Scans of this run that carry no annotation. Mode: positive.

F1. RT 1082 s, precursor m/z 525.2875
TOP [above 70% of base peak]	525.288
LOW [below 10%]	314.261 / 326.143 / 372.803 / 382.379 / 451.824 / 456.663 / 474.822 / 475.300 / 492.860

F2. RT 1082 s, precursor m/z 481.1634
TOP [above 70% of base peak]	481.163
MID [10-30%]	159.031 / 203.060 / 233.073 / 247.092 / 291.124 / 423.157
LOW [below 10%]	311.884 / 321.116 / 365.154

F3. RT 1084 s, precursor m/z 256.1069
TOP [above 70% of base peak]	256.107
MID [10-30%]	216.937 / 234.949
LOW [below 10%]	174.020 / 181.063 / 183.078 / 198.926 / 205.088 / 225.089 / 230.933

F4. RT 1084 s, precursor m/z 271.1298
TOP [above 70% of base peak]	271.131
MID [10-30%]	203.911 / 207.055 / 224.894 / 260.919 / 268.918
LOW [below 10%]	152.056 / 189.045 / 198.938 / 214.928

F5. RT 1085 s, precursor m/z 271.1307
TOP [above 70% of base peak]	271.131
MID [10-30%]	183.077 / 232.923 / 233.073 / 243.922
LOW [below 10%]	130.998 / 139.057 / 184.935 / 189.038 / 205.087

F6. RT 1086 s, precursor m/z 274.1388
TOP [above 70% of base peak]	216.941 / 234.952
HIGH [30-70%]	198.934 / 274.139
MID [10-30%]	162.933 / 180.947 / 217.942 / 252.927 / 252.961 / 257.966

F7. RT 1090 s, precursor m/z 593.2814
TOP [above 70% of base peak]	525.286
MID [10-30%]	526.293
LOW [below 10%]	338.094 / 353.958 / 481.584 / 508.823 / 532.832 / 534.637 / 538.114 / 567.133

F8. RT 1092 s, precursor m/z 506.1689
TOP [above 70% of base peak]	181.032 / 223.078
HIGH [30-70%]	506.171
MID [10-30%]	133.086 / 148.055 / 191.107 / 224.079 / 241.087 / 312.123 / 330.135

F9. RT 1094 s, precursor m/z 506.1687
TOP [above 70% of base peak]	181.032
HIGH [30-70%]	223.078 / 330.139 / 506.169
MID [10-30%]	182.034 / 190.100 / 191.104 / 224.083 / 241.086 / 312.128

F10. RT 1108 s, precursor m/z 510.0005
TOP [above 70% of base peak]	451.212
HIGH [30-70%]	452.216
MID [10-30%]	56.977 / 254.894 / 363.157 / 390.369 / 420.221 / 430.517 / 453.204 / 462.210

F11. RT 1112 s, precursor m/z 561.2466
TOP [above 70% of base peak]	561.249
LOW [below 10%]	398.856 / 446.855 / 464.650 / 465.443 / 488.839 / 491.661 / 505.667 / 520.513 / 545.512

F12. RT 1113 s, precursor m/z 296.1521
TOP [above 70% of base peak]	296.154
MID [10-30%]	214.921
LOW [below 10%]	191.043 / 213.882 / 232.930 / 239.239 / 240.902 / 276.894 / 278.110 / 294.148

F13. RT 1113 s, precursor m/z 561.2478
TOP [above 70% of base peak]	561.252
MID [10-30%]	547.339
LOW [below 10%]	320.114 / 325.091 / 420.128 / 429.066 / 452.145 / 474.290 / 526.792 / 559.315

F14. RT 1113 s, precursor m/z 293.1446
TOP [above 70% of base peak]	293.142
MID [10-30%]	174.079 / 183.074 / 189.046 / 221.934 / 233.074 / 277.099
LOW [below 10%]	245.901 / 269.921 / 271.132

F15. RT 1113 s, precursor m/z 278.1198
TOP [above 70% of base peak]	234.952 / 278.122
HIGH [30-70%]	198.931 / 216.939
MID [10-30%]	146.036 / 183.080 / 189.045 / 199.931 / 217.941 / 257.964

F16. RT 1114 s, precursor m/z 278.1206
TOP [above 70% of base peak]	278.122
HIGH [30-70%]	198.932
MID [10-30%]	139.045 / 205.090 / 216.940 / 218.938 / 225.087 / 227.104 / 234.952 / 235.953

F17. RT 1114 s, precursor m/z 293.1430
TOP [above 70% of base peak]	293.142
LOW [below 10%]	145.016 / 174.074 / 207.062 / 213.879 / 230.931 / 233.069 / 251.916 / 276.908 / 277.111

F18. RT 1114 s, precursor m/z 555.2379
TOP [above 70% of base peak]	555.237
MID [10-30%]	189.048 / 423.173 / 478.769 / 553.193
LOW [below 10%]	322.212 / 419.872 / 461.468 / 468.175 / 519.865

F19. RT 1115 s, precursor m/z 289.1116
TOP [above 70% of base peak]	289.112
LOW [below 10%]	144.911 / 159.058 / 202.080 / 228.080 / 233.070 / 251.079 / 258.903 / 277.102 / 277.938

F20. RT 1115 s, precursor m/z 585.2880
TOP [above 70% of base peak]	585.285
LOW [below 10%]	345.072 / 359.892 / 415.200 / 440.524 / 456.803 / 478.352 / 494.234 / 502.298 / 516.539

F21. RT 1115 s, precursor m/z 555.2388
TOP [above 70% of base peak]	555.239
MID [10-30%]	189.053 / 277.101 / 533.130 / 553.181
LOW [below 10%]	351.717 / 449.849 / 462.074 / 498.223 / 548.051

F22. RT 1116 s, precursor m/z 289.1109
TOP [above 70% of base peak]	289.114
MID [10-30%]	174.072 / 189.044 / 198.939 / 233.068
LOW [below 10%]	229.900 / 233.101 / 245.917 / 251.084 / 254.920

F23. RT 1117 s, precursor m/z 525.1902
TOP [above 70% of base peak]	525.190
MID [10-30%]	233.068 / 421.168 / 467.170 / 468.197 / 474.834
LOW [below 10%]	177.045 / 277.095 / 423.141 / 498.983

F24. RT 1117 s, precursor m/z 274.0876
TOP [above 70% of base peak]	216.940
HIGH [30-70%]	198.929 / 234.952
MID [10-30%]	180.943 / 189.048 / 214.918 / 252.962 / 257.969 / 260.915 / 274.086

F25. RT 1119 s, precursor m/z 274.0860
TOP [above 70% of base peak]	234.951
HIGH [30-70%]	198.931 / 216.940 / 257.969
MID [10-30%]	145.021 / 208.924 / 230.931 / 252.965 / 260.910 / 274.087

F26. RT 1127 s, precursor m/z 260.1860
TOP [above 70% of base peak]	260.186
HIGH [30-70%]	198.930 / 216.939 / 234.952
MID [10-30%]	194.909 / 199.935 / 200.930 / 212.919 / 235.940 / 252.945

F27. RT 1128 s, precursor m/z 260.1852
TOP [above 70% of base peak]	260.188
HIGH [30-70%]	198.928
MID [10-30%]	200.928 / 201.115 / 208.923 / 216.942 / 234.955 / 236.954 / 239.946
LOW [below 10%]	212.922

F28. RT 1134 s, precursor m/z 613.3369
TOP [above 70% of base peak]	613.340
LOW [below 10%]	375.140 / 460.794 / 481.279 / 503.792 / 504.283 / 506.925 / 516.120 / 534.417 / 558.836

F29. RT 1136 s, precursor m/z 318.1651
TOP [above 70% of base peak]	318.165
LOW [below 10%]	204.882 / 214.924 / 249.909 / 254.093 / 258.910 / 260.919 / 272.892 / 299.900 / 315.662

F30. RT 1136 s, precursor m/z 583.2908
TOP [above 70% of base peak]	583.293
MID [10-30%]	525.279
LOW [below 10%]	232.940 / 255.121 / 407.134 / 410.366 / 427.968 / 428.858 / 522.148 / 545.494

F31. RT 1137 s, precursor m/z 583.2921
TOP [above 70% of base peak]	583.291
MID [10-30%]	525.286
LOW [below 10%]	157.113 / 450.228 / 464.869 / 506.450 / 524.772 / 527.287 / 544.306 / 564.763

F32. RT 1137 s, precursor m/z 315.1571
TOP [above 70% of base peak]	315.155
MID [10-30%]	130.060 / 177.112 / 189.041 / 230.894 / 231.892 / 277.098 / 277.918 / 290.929 / 312.931

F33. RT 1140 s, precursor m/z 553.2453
TOP [above 70% of base peak]	553.250
HIGH [30-70%]	495.239
MID [10-30%]	496.251
LOW [below 10%]	293.904 / 370.793 / 388.134 / 437.237 / 493.178 / 498.774 / 509.388

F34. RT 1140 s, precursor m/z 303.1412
TOP [above 70% of base peak]	303.142
LOW [below 10%]	161.042 / 176.084 / 225.923 / 227.892 / 236.906 / 243.910 / 244.926 / 252.916 / 272.936

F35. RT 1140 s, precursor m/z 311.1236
TOP [above 70% of base peak]	311.124
MID [10-30%]	189.042 / 233.069 / 233.895 / 248.909 / 254.878 / 276.907 / 277.914
LOW [below 10%]	260.916 / 277.092

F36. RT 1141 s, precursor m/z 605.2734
TOP [above 70% of base peak]	605.275
LOW [below 10%]	319.111 / 362.805 / 394.193 / 427.745 / 507.774 / 512.782 / 548.790 / 550.860 / 566.796

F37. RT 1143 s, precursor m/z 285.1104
TOP [above 70% of base peak]	285.110
MID [10-30%]	137.032 / 146.038 / 225.090 / 234.101 / 244.932 / 256.112 / 260.911 / 268.918 / 283.121

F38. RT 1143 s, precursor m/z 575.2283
TOP [above 70% of base peak]	575.230
MID [10-30%]	517.228
LOW [below 10%]	410.796 / 433.464 / 450.794 / 456.825 / 501.808 / 511.091 / 511.500 / 561.327

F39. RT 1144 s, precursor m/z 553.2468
TOP [above 70% of base peak]	553.248
HIGH [30-70%]	495.241
MID [10-30%]	496.245
LOW [below 10%]	437.238 / 497.243

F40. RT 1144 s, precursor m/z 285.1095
TOP [above 70% of base peak]	285.109
MID [10-30%]	159.032 / 159.050 / 242.904 / 256.103 / 265.066 / 283.124
LOW [below 10%]	146.043 / 168.051 / 260.919

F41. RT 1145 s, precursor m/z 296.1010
TOP [above 70% of base peak]	296.101
HIGH [30-70%]	214.918
MID [10-30%]	170.924 / 186.923 / 232.928
LOW [below 10%]	192.911 / 224.897 / 233.068 / 276.912 / 276.958

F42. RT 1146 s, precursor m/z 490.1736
TOP [above 70% of base peak]	183.047 / 314.142 / 490.175
HIGH [30-70%]	225.094 / 446.863
MID [10-30%]	141.000 / 314.856 / 315.144 / 411.841 / 428.850

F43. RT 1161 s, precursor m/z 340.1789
TOP [above 70% of base peak]	340.176
MID [10-30%]	189.096 / 242.905 / 254.877 / 260.885 / 284.874 / 290.894 / 301.928 / 311.234 / 329.888

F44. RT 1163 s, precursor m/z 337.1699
TOP [above 70% of base peak]	294.915 / 337.167
HIGH [30-70%]	276.911 / 277.092 / 278.920 / 295.916 / 312.931 / 317.932
MID [10-30%]	258.895 / 299.924

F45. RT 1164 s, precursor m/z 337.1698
TOP [above 70% of base peak]	276.909 / 337.166
HIGH [30-70%]	294.918 / 312.923 / 317.932
MID [10-30%]	233.067 / 258.897 / 272.880 / 278.924 / 296.916

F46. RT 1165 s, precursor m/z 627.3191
TOP [above 70% of base peak]	627.319
MID [10-30%]	569.314
LOW [below 10%]	155.081 / 199.105 / 231.104 / 251.152 / 436.664 / 451.248 / 526.544 / 570.335

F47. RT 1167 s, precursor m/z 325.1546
TOP [above 70% of base peak]	325.154
MID [10-30%]	245.871 / 290.906 / 291.898 / 323.158
LOW [below 10%]	139.052 / 247.972 / 254.863 / 263.887 / 282.903

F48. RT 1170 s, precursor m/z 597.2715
TOP [above 70% of base peak]	597.275
MID [10-30%]	539.275
LOW [below 10%]	416.846 / 454.842 / 457.824 / 481.266 / 490.498 / 513.147 / 520.763 / 593.955

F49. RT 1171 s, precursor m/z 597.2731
TOP [above 70% of base peak]	597.273
MID [10-30%]	539.265
LOW [below 10%]	404.174 / 475.802 / 483.277 / 518.805 / 519.779 / 528.467 / 540.281 / 549.070

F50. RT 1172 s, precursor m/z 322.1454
TOP [above 70% of base peak]	322.144
HIGH [30-70%]	159.045 / 174.071 / 181.059 / 203.069 / 205.092 / 232.934 / 233.064 / 260.911 / 271.131

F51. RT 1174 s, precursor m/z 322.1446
TOP [above 70% of base peak]	322.145
MID [10-30%]	168.055 / 196.088 / 214.928 / 231.048 / 240.901 / 247.103 / 272.883 / 279.099 / 290.896

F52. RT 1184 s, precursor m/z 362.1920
TOP [above 70% of base peak]	362.191
MID [10-30%]	300.884 / 320.890
LOW [below 10%]	292.908 / 310.922 / 329.889 / 336.867 / 337.221 / 346.880 / 359.688

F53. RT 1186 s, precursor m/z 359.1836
TOP [above 70% of base peak]	359.183
HIGH [30-70%]	290.894 / 299.894
MID [10-30%]	260.920 / 277.090 / 289.896 / 330.404 / 331.880 / 334.209 / 338.878

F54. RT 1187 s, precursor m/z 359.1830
TOP [above 70% of base peak]	296.934 / 359.182
HIGH [30-70%]	196.082 / 235.910 / 242.903 / 253.911 / 274.172 / 294.869 / 303.884 / 337.188

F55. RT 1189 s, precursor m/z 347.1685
TOP [above 70% of base peak]	347.166
MID [10-30%]	302.888
LOW [below 10%]	187.918 / 270.892 / 279.913 / 281.887 / 304.987 / 317.894 / 321.894 / 330.874

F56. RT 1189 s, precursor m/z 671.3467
TOP [above 70% of base peak]	671.342
LOW [below 10%]	423.177 / 500.311 / 539.880 / 554.828 / 577.428 / 588.762 / 608.691 / 611.716 / 613.327

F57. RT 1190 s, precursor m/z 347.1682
TOP [above 70% of base peak]	347.167
MID [10-30%]	299.896
LOW [below 10%]	212.947 / 276.910 / 285.354 / 302.885 / 312.884 / 312.986 / 320.879 / 329.896

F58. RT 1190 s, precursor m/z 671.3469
TOP [above 70% of base peak]	671.343
LOW [below 10%]	489.292 / 527.800 / 576.340 / 580.073 / 585.780 / 588.054 / 613.055 / 613.324 / 649.682

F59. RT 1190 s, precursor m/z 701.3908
TOP [above 70% of base peak]	701.391
MID [10-30%]	520.237
LOW [below 10%]	340.184 / 388.812 / 429.177 / 537.762 / 548.775 / 587.557 / 635.385 / 673.737

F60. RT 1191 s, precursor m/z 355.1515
TOP [above 70% of base peak]	355.149
MID [10-30%]	258.926 / 260.930 / 261.884
LOW [below 10%]	204.893 / 292.362 / 310.968 / 326.793 / 329.909 / 330.892

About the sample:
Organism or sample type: Homo sapiens
Instrument: maXis
Study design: Metabolomics of human cystic fibrosis lung tissue samples analysed by mass spectrometry.
Sample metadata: clinical group: cystic fibrosis; method: maXis instrument; material: lung tissue
Project: CysticFibrosis LungTissue
